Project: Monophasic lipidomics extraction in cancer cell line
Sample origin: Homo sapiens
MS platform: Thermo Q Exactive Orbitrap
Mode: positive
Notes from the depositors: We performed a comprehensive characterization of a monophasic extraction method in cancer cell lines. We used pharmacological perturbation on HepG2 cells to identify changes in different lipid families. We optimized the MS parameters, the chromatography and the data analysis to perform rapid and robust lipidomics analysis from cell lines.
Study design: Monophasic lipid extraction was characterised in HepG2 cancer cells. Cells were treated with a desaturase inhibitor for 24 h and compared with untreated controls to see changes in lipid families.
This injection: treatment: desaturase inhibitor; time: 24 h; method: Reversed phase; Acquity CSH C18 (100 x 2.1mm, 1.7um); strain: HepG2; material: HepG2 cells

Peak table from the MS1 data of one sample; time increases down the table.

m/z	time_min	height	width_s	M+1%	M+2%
910.4909	9.11	4.7e5	8	-	-
804.5740	9.11	3.3e5	13	-	-
662.5729	9.11	2.8e5	4	-	-
708.5119	9.11	2.7e5	4	-	-
803.6623	9.13	2.0e6	6	50	-
785.6549	9.13	5.1e5	8	-	-
880.5468	9.13	3.5e5	5	-	-
838.5546	9.13	3.4e5	9	-	-
265.1432	9.13	3.2e5	7	-	-
789.5203	9.13	2.1e5	16	-	-
740.5203	9.15	2.7e6	5	-	-
796.6200	9.15	2.3e6	6	46	-
552.5351	9.15	1.7e6	5	36	-
534.5244	9.15	8.8e5	4	-	-
936.6957	9.15	2.3e5	4	-	-
657.5823	9.17	2.3e6	5	42	15
939.5943	9.17	1.8e6	5	52	19
917.6122	9.17	1.7e6	5	52	-
932.5734	9.17	1.2e6	6	68	-
899.7199	9.17	4.1e5	6	-	-
954.5551	9.17	4.1e5	6	-	-
846.5982	9.17	4.1e5	7	44	-
728.5228	9.17	3.1e5	6	42	-
568.5675	9.17	2.8e5	10	-	-
526.4317	9.17	2.4e5	28	-	-
706.5386	9.18	5.3e6	7	38	10
834.5974	9.18	4.4e6	7	56	-
627.6397	9.18	3.1e6	5	40	9
794.6055	9.18	1.6e6	5	64	-
562.5165	9.18	1.4e6	5	35	-
1080.0635	9.18	1.2e6	4	82	-
584.5736	9.18	1.2e6	6	31	-
641.6544	9.18	7.5e5	6	65	-
522.5238	9.18	6.3e5	5	42	-
775.1580	9.18	5.3e5	10	-	-
653.5927	9.18	5.0e5	4	-	-
570.5082	9.18	4.5e5	6	46	-
850.5708	9.18	4.4e5	6	67	-
916.5398	9.18	3.4e5	7	83	-
813.2121	9.18	3.3e5	7	-	-
925.6754	9.18	3.2e5	5	87	-
878.5940	9.18	3.0e5	7	68	-
904.6032	9.18	3.0e5	6	-	-
598.5881	9.18	2.3e5	4	-	-
770.6062	9.20	4.8e6	9	43	-
988.7295	9.20	4.0e6	5	53	22
797.5840	9.20	2.8e6	13	-	-
894.5592	9.20	1.8e6	7	55	16
776.5616	9.20	1.8e6	4	65	-
811.6662	9.20	8.8e5	6	-	-
861.7031	9.20	6.8e5	7	58	-
818.6394	9.20	6.5e5	9	59	-
775.1722	9.20	5.9e5	7	82	-
887.6581	9.20	5.3e5	7	-	-
774.0482	9.20	4.3e5	7	-	-
1112.6459	9.20	3.8e5	4	94	-
860.6148	9.20	3.2e5	13	79	-
812.0199	9.20	2.7e5	7	-	-
960.6527	9.20	2.6e5	12	-	-
798.5375	9.20	2.2e5	4	-	-
797.6532	9.22	4.4e6	7	50	12
820.6205	9.22	1.5e6	6	55	-
832.6595	9.22	8.1e5	6	44	-
1010.7089	9.22	6.7e5	5	71	-
970.7225	9.22	5.1e5	4	69	-
1090.6705	9.22	3.7e5	4	-	-
783.5132	9.22	3.6e5	14	-	-
604.5100	9.22	3.5e5	4	-	-
978.4560	9.22	2.8e5	13	-	-
646.6127	9.22	2.7e5	5	-	-
771.6382	9.24	4.2e6	6	50	-
1042.6706	9.24	2.5e6	5	58	26
822.5955	9.24	1.8e6	9	60	-
920.5773	9.24	5.4e5	10	50	-
807.5760	9.24	4.1e5	5	-	-
1076.4332	9.24	2.9e5	15	-	-
782.6032	9.24	2.7e5	10	-	-
944.7022	9.24	2.6e5	4	-	-
508.5091	9.24	2.4e5	3	-	-
940.6752	9.24	2.3e5	5	-	-
638.6088	9.24	2.2e5	17	-	-
1064.6510	9.24	2.1e5	4	-	-
468.3896	9.24	1.9e5	23	-	-
816.5757	9.25	2.3e6	20	53	17
962.7146	9.25	1.6e6	5	65	-
726.5431	9.25	1.1e6	5	48	-
984.6980	9.25	4.4e5	4	67	-
838.5607	9.25	3.8e5	12	-	-
1126.7318	9.25	3.5e5	4	77	-
1086.6316	9.25	3.4e5	4	-	-
887.7209	9.25	3.1e5	17	-	-
832.5873	9.25	2.8e5	5	-	-
858.6691	9.25	2.5e5	10	-	-
511.4723	9.25	2.1e5	15	-	-
747.6391	9.27	5.2e6	6	49	15
778.5347	9.27	4.8e6	5	47	12
806.6250	9.27	1.4e6	4	57	-
922.6390	9.27	9.8e5	6	75	-
843.6577	9.27	5.2e5	5	-	-
844.6578	9.27	4.8e5	9	-	-
